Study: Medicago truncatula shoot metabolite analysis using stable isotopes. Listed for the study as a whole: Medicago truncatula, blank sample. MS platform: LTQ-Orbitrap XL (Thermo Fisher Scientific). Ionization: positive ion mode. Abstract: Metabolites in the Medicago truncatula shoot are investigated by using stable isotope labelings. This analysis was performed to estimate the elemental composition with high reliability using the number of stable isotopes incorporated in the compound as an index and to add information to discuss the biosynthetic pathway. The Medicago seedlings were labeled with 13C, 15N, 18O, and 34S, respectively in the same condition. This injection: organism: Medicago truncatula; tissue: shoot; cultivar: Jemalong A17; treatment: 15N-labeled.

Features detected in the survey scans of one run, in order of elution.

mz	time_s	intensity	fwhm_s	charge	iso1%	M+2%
547.146	1877	3.1e5	9	1	29	-
115.112	1883	6.7e5	8	1	5	-
927.443	1885	8.2e5	9	1	46	13
321.119	1885	7.5e5	9	1	13	-
905.460	1885	7.4e5	9	1	47	15
303.108	1885	7.3e5	9	1	13	-
698.321	1885	7.2e5	9	2	58	-
327.144	1885	6.2e5	9	1	16	-
231.050	1885	5.4e5	9	1	10	-
498.292	1885	4.8e5	9	1	25	-
453.234	1885	3.7e5	9	1	20	-
397.171	1885	3.6e5	9	1	24	-
701.288	1885	3.0e5	9	1	36	-
379.161	1885	2.6e5	9	1	15	-
127.039	1885	2.4e5	9	-	-	-
309.134	1885	2.0e5	9	1	18	-
435.223	1885	1.8e5	9	1	19	-
209.057	1885	1.7e5	13	-	-	-
470.271	1885	1.6e5	7	1	29	-
305.124	1885	1.5e5	9	-	-	-
611.219	1885	1.3e5	9	-	-	-
470.244	1885	1.2e5	11	1	23	-
491.181	1886	4.9e5	13	1	21	7
205.180	1886	4.5e5	9	1	14	-
246.094	1886	3.6e5	13	2	24	-
209.561	1886	3.4e5	13	2	20	-
924.434	1886	3.1e5	9	2	82	-
210.047	1886	2.2e5	13	-	-	-
943.407	1886	2.2e5	9	1	48	13
290.087	1886	2.0e5	9	1	12	-
949.425	1886	1.3e5	9	1	36	-
149.117	1886	1.3e5	9	-	-	-
102.499	1886	1.2e5	9	-	-	-
189.042	1886	1.2e5	13	-	-	-
585.289	1888	1.7e5	14	1	25	18
523.255	1890	1.4e5	8	1	26	-
580.334	1894	1.3e5	16	1	32	-
527.286	1894	1.2e5	18	1	33	-
798.465	1896	1.5e5	9	1	35	-
503.338	1896	1.5e5	11	1	37	-
514.287	1901	7.2e5	11	1	22	-
447.223	1901	6.7e5	11	1	23	-
487.216	1901	6.4e5	11	1	22	-
441.197	1901	3.5e5	9	1	20	-
519.242	1901	3.4e5	9	1	22	-
252.094	1901	3.1e5	11	2	25	-
497.260	1901	2.5e5	9	1	26	-
217.180	1901	1.7e5	11	-	-	-
563.140	1905	1.2e5	12	-	-	-
507.278	1908	3.4e5	9	1	24	-
502.323	1908	2.4e5	9	1	17	-
125.986	1910	1.9e5	207	-	-	-
525.270	1912	1.9e5	9	1	30	-
633.416	1912	1.5e5	12	1	48	-
1087.570	1915	8.0e5	12	1	59	18
826.460	1915	2.5e5	12	1	48	14
809.433	1915	1.8e5	12	1	44	-
303.108	1915	1.7e5	12	-	-	-
475.216	1917	6.9e5	12	1	25	-
115.112	1917	1.8e5	12	-	-	-
205.180	1917	1.6e5	12	-	-	-
345.155	1917	1.5e5	12	1	22	-
361.150	1917	1.4e5	12	-	-	-
363.166	1917	1.3e5	9	-	-	-
315.087	1917	1.2e5	12	-	-	-
244.191	1919	2.6e5	12	1	13	-
517.317	1919	1.5e5	12	-	-	-
1029.528	1922	5.2e5	12	1	62	17
590.354	1924	4.0e5	12	1	33	-
595.310	1924	1.5e5	12	1	30	-
465.234	1926	6.9e5	9	1	25	-
487.216	1926	4.7e5	9	1	22	-
447.223	1926	4.6e5	9	1	19	-
252.094	1926	2.2e5	9	2	27	-
271.060	1926	1.6e5	12	1	15	-
217.180	1926	1.3e5	11	-	-	-
668.277	1929	1.2e5	11	1	27	-
506.200	1932	1.3e5	15	1	32	-
210.047	1934	5.8e5	15	2	19	-
484.256	1934	2.3e5	9	1	24	-
484.293	1934	2.3e5	11	1	20	-
708.382	1934	1.6e5	11	1	50	-
713.337	1934	1.4e5	13	1	34	-
305.019	1934	1.4e5	15	-	-	-
977.456	1934	1.3e5	11	1	53	-
181.530	1934	1.2e5	13	-	-	-
479.104	1936	8.5e5	9	1	19	-
497.115	1936	8.5e5	9	1	19	-
249.061	1936	7.9e5	11	1	9	-
952.466	1936	7.4e5	7	2	91	-
224.081	1936	7.3e5	13	2	20	-
486.223	1936	6.8e5	11	2	53	-
771.261	1936	6.1e5	11	1	35	10
231.050	1936	4.0e5	11	1	9	-
253.102	1936	3.6e5	13	2	23	-
485.271	1936	3.5e5	7	1	32	-
105.613	1936	3.4e5	9	-	-	-
461.094	1936	3.4e5	7	1	18	-
553.177	1936	3.0e5	9	1	22	-
571.188	1936	2.8e5	7	1	26	-
515.125	1936	2.5e5	9	1	21	-
971.438	1936	2.4e5	13	1	48	17
127.039	1936	2.3e5	11	-	-	-
1185.587	1936	2.2e5	7	2	124	-
287.038	1936	2.0e5	11	-	-	-
538.141	1936	1.8e5	7	-	-	-
305.124	1936	1.6e5	11	-	-	-
105.725	1936	1.6e5	9	-	-	-
386.134	1936	1.4e5	11	2	35	-
727.331	1936	1.3e5	9	2	76	-
443.083	1936	1.3e5	9	-	-	-
535.167	1936	1.3e5	7	1	31	-
543.279	1936	1.3e5	13	1	26	-
106.164	1936	1.2e5	7	-	-	-
121.069	1936	1.2e5	11	-	-	-
505.197	1938	5.8e5	15	-	-	-
484.262	1938	2.5e5	13	1	21	-
269.045	1942	5.8e5	12	1	16	-
470.261	1942	2.7e5	14	1	24	-
465.234	1948	1.2e5	11	-	-	-
542.297	1948	1.2e5	9	-	-	-
590.354	1950	1.4e5	11	1	37	-
487.216	1950	1.2e5	14	-	-	-
482.260	1952	3.5e5	12	1	24	-
514.287	1957	1.2e5	12	-	-	-
812.480	1971	4.3e5	11	1	44	11
249.061	1971	3.6e5	11	1	9	-
817.436	1971	2.4e5	11	1	48	10
417.204	1971	1.9e5	11	2	48	-
471.348	1971	1.7e5	11	1	36	-
489.358	1971	1.5e5	11	1	36	-
319.103	1971	1.2e5	11	-	-	-
231.050	1973	4.9e5	11	1	10	-
303.108	1973	4.1e5	11	1	12	-
609.244	1973	3.9e5	11	1	28	8
355.124	1973	3.1e5	11	1	17	-
483.245	1973	2.8e5	11	1	24	-
337.113	1973	2.7e5	11	1	16	-
127.039	1973	2.4e5	11	-	-	-
616.355	1973	2.1e5	11	1	24	-
129.128	1973	1.6e5	11	-	-	-
105.018	1973	1.5e5	11	-	-	-
321.118	1973	1.5e5	11	-	-	-
111.117	1973	1.2e5	11	-	-	-
1141.587	1973	1.2e5	8	1	52	-
145.050	1973	1.2e5	11	-	-	-
317.282	1977	1.3e5	9	-	-	-
482.261	1980	1.2e5	18	-	-	-
492.224	1982	2.3e5	9	1	22	-
210.047	1987	1.3e5	9	-	-	-
950.518	1987	1.3e5	9	-	-	-
135.055	1989	2.8e5	803	-	-	-
116.285	1991	2.6e5	11	-	-	-
644.313	1996	1.6e5	9	1	23	-
1073.554	1996	1.4e5	11	1	50	16
116.285	1998	5.9e5	9	-	-	-
542.257	1998	4.3e5	18	2	62	-
1064.533	1998	2.3e5	9	2	144	-
116.396	1998	2.1e5	11	-	-	-
116.173	2000	8.5e5	18	-	-	-
316.285	2000	4.2e5	11	1	20	42
925.517	2000	1.4e5	14	1	54	15
570.276	2000	1.3e5	9	-	-	-
350.218	2005	1.5e5	27	1	18	-
104.837	2007	5.6e5	14	-	-	-
588.324	2010	5.2e5	11	1	25	-
571.297	2010	2.9e5	11	1	29	-
593.279	2010	2.7e5	13	1	27	-
249.061	2010	1.2e5	13	-	-	-
104.948	2012	5.3e5	9	-	-	-
491.241	2014	5.0e5	13	2	52	-
962.501	2014	4.9e5	11	2	110	-
105.060	2014	2.2e5	11	-	-	-
499.227	2014	1.2e5	13	2	50	-
1027.481	2014	1.2e5	13	1	41	-
943.492	2016	2.2e5	11	1	53	-
943.570	2016	1.5e5	11	1	53	-
489.232	2018	5.3e5	11	1	23	-
353.145	2018	1.5e5	9	-	-	-
408.260	2027	1.2e5	78	1	21	-
1013.533	2030	3.7e5	12	1	57	19
615.405	2030	1.9e5	12	1	45	-
503.338	2032	3.0e5	12	1	32	-
457.332	2032	2.9e5	12	1	30	-
696.397	2032	2.3e5	12	1	37	-
679.370	2032	1.9e5	12	1	45	-
701.352	2032	1.6e5	12	1	39	-
555.317	2032	1.5e5	12	1	27	-
379.675	2032	1.3e5	12	2	36	-
228.269	2035	2.2e5	10	1	18	-
102.034	2042	3.6e5	211	-	-	-
562.770	2044	2.5e5	12	2	64	-
1067.542	2044	2.5e5	12	1	54	16
116.174	2044	1.6e5	12	-	-	-
287.141	2049	1.5e5	14	1	13	-
651.411	2054	4.9e5	10	1	39	7
187.127	2054	2.1e5	12	1	8	-
489.358	2054	1.9e5	10	1	28	-
471.348	2054	1.7e5	10	1	34	-
668.438	2054	1.3e5	10	1	32	-
365.696	2054	1.3e5	10	2	33	-
203.122	2054	1.2e5	14	-	-	-
285.076	2061	2.7e5	12	1	19	-
484.276	2063	1.8e5	12	1	23	-
585.257	2066	1.3e5	12	2	56	-
1153.542	2066	1.3e5	12	1	52	22
319.298	2070	3.2e5	10	1	19	-
318.301	2070	1.3e5	12	-	-	-
811.449	2075	1.8e5	12	1	48	-
678.298	2075	1.4e5	12	1	31	-
313.071	2082	4.8e5	12	1	17	-
899.501	2082	4.4e5	10	1	46	14
747.360	2085	1.5e5	12	1	39	-
658.329	2087	7.9e5	12	1	31	6
465.161	2087	3.0e5	12	1	20	-
663.285	2087	2.3e5	12	1	30	-
1051.510	2092	2.4e5	12	1	56	19
534.241	2092	2.3e5	12	2	61	-
114.392	2092	1.4e5	12	-	-	-
737.412	2094	1.2e5	14	1	38	-
963.494	2101	1.8e5	12	1	56	-
510.747	2101	1.3e5	12	2	59	-
797.470	2104	5.0e5	12	1	46	12
1131.560	2108	1.4e5	12	1	61	22
299.092	2111	3.9e5	12	1	20	-
1084.571	2113	2.0e5	16	1	53	19
1067.544	2113	1.9e5	14	1	60	-
583.400	2113	1.2e5	16	1	42	-
199.133	2120	3.0e5	14	1	12	-
181.123	2120	1.3e5	14	-	-	-
297.076	2122	2.0e5	14	1	22	-
223.064	2127	2.3e5	13	1	5	10
348.220	2127	1.3e5	61	2	43	-
1117.581	2129	2.1e5	9	1	58	21
633.249	2129	1.4e5	11	1	36	-
118.840	2131	2.3e5	7	-	-	-
1054.555	2136	1.6e5	12	2	138	-
118.952	2139	6.6e5	17	-	-	-
118.896	2139	1.9e5	12	-	-	-
291.196	2139	1.7e5	12	1	18	-
743.438	2139	1.5e5	17	1	57	-
761.448	2139	1.4e5	15	1	43	-
1055.543	2141	2.7e5	12	1	59	25
615.405	2144	1.2e5	10	1	40	-
228.196	2148	3.2e5	19	1	14	-
1069.520	2151	2.6e5	14	-	-	-
1070.600	2151	1.9e5	18	1	45	-
255.159	2151	1.7e5	14	1	15	-
1069.475	2151	1.3e5	14	1	50	19
1088.533	2153	6.7e5	18	2	122	-
119.063	2153	6.0e5	14	-	-	-
554.257	2153	3.8e5	35	2	68	-
267.390	2153	1.6e5	14	2	21	-
119.175	2153	1.2e5	14	-	-	-
1069.491	2155	1.4e5	9	1	60	-
1069.454	2155	1.2e5	16	-	-	-
1153.512	2160	1.4e5	13	1	57	25
167.013	2164	3.0e5	261	1	5	-
125.986	2164	2.2e5	222	-	-	-
291.196	2164	2.0e5	13	1	18	-
497.338	2173	4.1e5	38	1	27	-
496.341	2175	3.2e5	38	-	-	-
877.423	2178	2.0e5	11	1	49	-
894.450	2178	1.3e5	9	1	43	-
1027.513	2180	1.5e5	11	1	63	22
294.264	2193	5.8e5	16	1	16	-
266.233	2193	5.7e5	18	1	15	-
313.071	2194	2.8e5	10	1	18	-
694.402	2196	4.8e5	10	1	37	7
677.375	2196	4.6e5	10	1	38	-
699.357	2196	2.7e5	10	1	33	-
659.365	2196	2.7e5	10	1	35	7
497.312	2196	2.4e5	10	1	26	-
358.165	2196	2.0e5	10	2	39	-
105.070	2198	2.2e5	6	-	-	-
233.581	2199	5.5e5	11	2	27	-
165.076	2199	3.6e5	11	1	10	-
425.137	2199	3.1e5	14	1	21	6
811.310	2199	2.2e5	11	1	57	-
281.102	2199	2.0e5	11	1	15	-
242.586	2199	1.4e5	11	2	23	-
471.133	2199	1.3e5	11	1	24	-
121.065	2199	1.2e5	11	-	-	-
285.134	2201	3.2e5	11	1	17	-
267.123	2201	2.3e5	11	1	15	-
489.228	2201	2.0e5	8	1	31	-
369.170	2201	1.9e5	11	1	24	-
406.154	2201	1.8e5	8	2	59	-
222.073	2201	1.2e5	11	2	28	-
1039.549	2209	3.0e5	12	1	57	18
1053.565	2209	2.4e5	10	1	57	20
551.411	2209	1.3e5	14	1	37	-
128.396	2231	3.5e5	9	-	-	-
549.080	2231	1.3e5	11	-	-	-
597.257	2233	4.0e5	13	2	74	-
1177.542	2233	3.9e5	15	1	66	26
128.507	2233	2.2e5	13	-	-	-
1193.507	2233	1.3e5	15	1	63	24
694.402	2238	2.3e5	11	1	32	-
1115.565	2238	2.3e5	11	1	56	21
699.357	2238	1.5e5	11	1	30	-
335.053	2238	1.4e5	13	-	-	-
677.376	2238	1.3e5	11	1	38	-
103.050	2244	1.3e5	1022	-	-	-
102.034	2247	3.2e5	114	-	-	-
387.181	2247	2.5e5	11	1	24	-
432.239	2247	1.7e5	13	1	23	-
348.219	2256	2.6e5	156	2	42	-
945.483	2264	1.8e5	15	1	52	17
102.611	2264	1.2e5	13	-	-	-
599.410	2269	2.9e5	19	1	47	11
365.318	2273	1.6e5	11	-	-	-
477.275	2277	7.0e5	11	1	27	-
330.337	2277	2.2e5	11	1	19	-
476.278	2277	1.8e5	11	-	-	-
327.087	2284	5.2e5	13	1	20	-
346.332	2298	1.3e5	8	1	21	-
281.295	2311	1.7e5	11	1	18	-
477.275	2318	2.7e5	13	1	24	-
347.149	2324	1.2e5	13	1	23	-
329.102	2326	5.8e5	13	1	20	-
599.410	2335	1.2e5	23	1	38	-
572.329	2341	4.6e5	11	1	27	-
577.284	2341	1.5e5	11	1	28	-
102.034	2345	2.9e5	310	-	-	-
1059.575	2347	2.9e5	11	1	53	18
409.384	2354	1.2e5	13	1	36	-
257.190	2366	1.4e5	12	1	20	-
299.092	2366	1.2e5	12	-	-	-
215.158	2368	3.2e5	12	1	11	-
199.181	2368	2.6e5	14	1	10	-
231.153	2368	1.5e5	12	-	-	-
637.421	2372	3.5e5	63	1	32	-
663.437	2376	3.8e5	34	1	38	9
275.201	2376	2.3e5	18	1	22	-
636.425	2376	1.5e5	67	1	13	76
662.440	2378	1.4e5	36	-	-	-
772.613	2392	1.2e5	162	1	71	-
770.607	2402	1.6e5	154	-	-	-
769.603	2406	1.5e5	162	-	-	-
771.610	2406	1.5e5	166	-	-	-
767.597	2408	1.2e5	160	-	-	-
768.600	2410	1.3e5	166	-	-	-
599.410	2420	6.3e5	12	1	40	9
343.267	2422	3.0e5	147	1	23	4
519.322	2424	6.8e5	16	1	30	4
518.325	2424	6.7e5	16	-	-	-
332.332	2424	1.6e5	10	1	23	-
478.294	2428	3.0e5	12	-	-	-
591.387	2434	3.9e5	21	1	33	5
590.391	2434	2.3e5	21	-	-	-
524.372	2446	1.5e5	42	-	-	-
497.312	2455	7.2e5	12	1	28	3
532.349	2455	5.1e5	12	1	28	4
537.304	2455	3.2e5	12	1	30	-
353.269	2455	2.5e5	12	1	25	-
277.138	2455	1.4e5	12	2	32	-
314.342	2474	3.5e5	10	1	23	-
478.294	2474	1.7e5	12	-	-	-
479.291	2476	5.9e5	13	1	24	-
519.322	2478	5.3e5	15	1	26	4
518.325	2478	4.8e5	15	-	-	-
440.411	2480	2.3e5	9	1	29	-
278.248	2480	1.2e5	28	1	20	-
532.349	2491	3.1e5	11	1	28	-
353.269	2491	2.5e5	11	1	23	-
537.304	2491	1.8e5	11	1	26	-
515.322	2491	1.2e5	11	1	22	-
326.379	2493	4.8e5	11	1	23	-
410.763	2495	1.6e5	430	1	30	-
398.762	2506	1.6e5	454	-	-	-
170.097	2510	7.1e5	15	1	13	-
181.123	2516	3.0e5	13	1	12	-
176.083	2516	1.2e5	13	2	21	-
341.251	2527	2.6e5	283	1	21	-
381.244	2527	1.7e5	257	1	19	-
540.427	2534	1.4e5	9	1	39	-
281.157	2576	1.6e5	11	1	19	-
836.538	2578	1.7e5	497	-	-	-
773.474	2585	3.1e5	26	1	44	11
343.227	2585	1.3e5	22	1	23	-
400.379	2585	1.3e5	11	1	24	-
813.465	2598	1.4e5	15	1	43	-
848.502	2598	1.4e5	17	1	49	15
575.504	2606	2.4e5	440	-	-	-
343.227	2607	1.4e5	11	1	21	-
852.561	2607	1.3e5	504	-	-	-
293.212	2611	1.5e5	18	1	20	-
848.502	2620	1.3e5	15	-	-	-
552.508	2627	1.3e5	446	-	-	-
454.294	2631	3.4e5	16	-	-	-
609.390	2631	1.4e5	34	-	-	-
200.201	2644	7.3e5	13	1	13	-
468.442	2653	3.7e5	11	1	32	-
766.561	2653	1.6e5	432	-	-	-
521.338	2658	7.0e5	22	1	28	4
520.341	2658	5.7e5	18	-	-	-
577.520	2669	3.7e5	414	1	42	-
551.504	2669	3.2e5	440	-	-	-
714.508	2669	1.9e5	343	1	41	-
